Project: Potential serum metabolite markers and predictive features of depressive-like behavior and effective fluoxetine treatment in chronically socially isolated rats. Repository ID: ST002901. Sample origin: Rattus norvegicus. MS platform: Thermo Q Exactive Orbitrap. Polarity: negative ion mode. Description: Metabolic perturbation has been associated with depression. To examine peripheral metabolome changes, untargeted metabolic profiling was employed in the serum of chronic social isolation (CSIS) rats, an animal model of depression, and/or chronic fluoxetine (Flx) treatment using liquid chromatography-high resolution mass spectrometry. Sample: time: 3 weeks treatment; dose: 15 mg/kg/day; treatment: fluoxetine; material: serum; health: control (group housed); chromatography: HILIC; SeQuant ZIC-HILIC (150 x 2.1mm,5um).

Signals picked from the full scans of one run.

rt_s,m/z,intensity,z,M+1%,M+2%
234,170.047,5.5e4,-,-,-
234,150.036,4.0e4,-,-,-
234,292.086,3.8e4,-,-,-
234,281.088,3.5e4,-,-,-
234,197.046,3.2e4,-,-,-
234,62.000,3.1e4,-,-,-
234,122.896,3.0e4,-,-,-
234,370.135,2.8e4,-,-,-
234,304.084,2.8e4,-,-,-
234,237.037,2.8e4,-,-,-
234,273.077,2.4e4,-,-,-
234,249.007,2.2e4,-,-,-
234,102.057,1.8e4,-,-,-
234,233.048,1.7e4,-,-,-
234,173.046,1.6e4,-,-,-
234,288.975,1.5e4,-,-,-
234,399.165,1.3e4,-,-,-
234,275.114,1.3e4,-,-,-
238,186.046,5.7e5,1,9,33
238,277.073,3.0e5,1,11,-
238,347.084,2.2e5,-,-,-
238,202.073,1.4e5,-,-,-
238,124.985,9.8e4,-,-,-
238,307.084,9.7e4,-,-,-
238,248.077,9.5e4,-,-,-
238,204.088,9.1e4,-,-,-
238,279.027,9.0e4,-,-,-
238,85.030,7.4e4,-,-,-
238,321.101,6.5e4,-,-,-
238,243.067,5.6e4,-,-,-
238,210.026,4.7e4,-,-,-
238,298.078,4.0e4,-,-,-
238,261.079,3.7e4,-,-,-
238,223.009,3.2e4,-,-,-
238,159.888,3.0e4,-,-,-
238,226.057,2.1e4,-,-,-
238,302.015,1.6e4,-,-,-
238,253.020,1.6e4,-,-,-
238,297.061,1.6e4,-,-,-
238,132.031,1.5e4,-,-,-
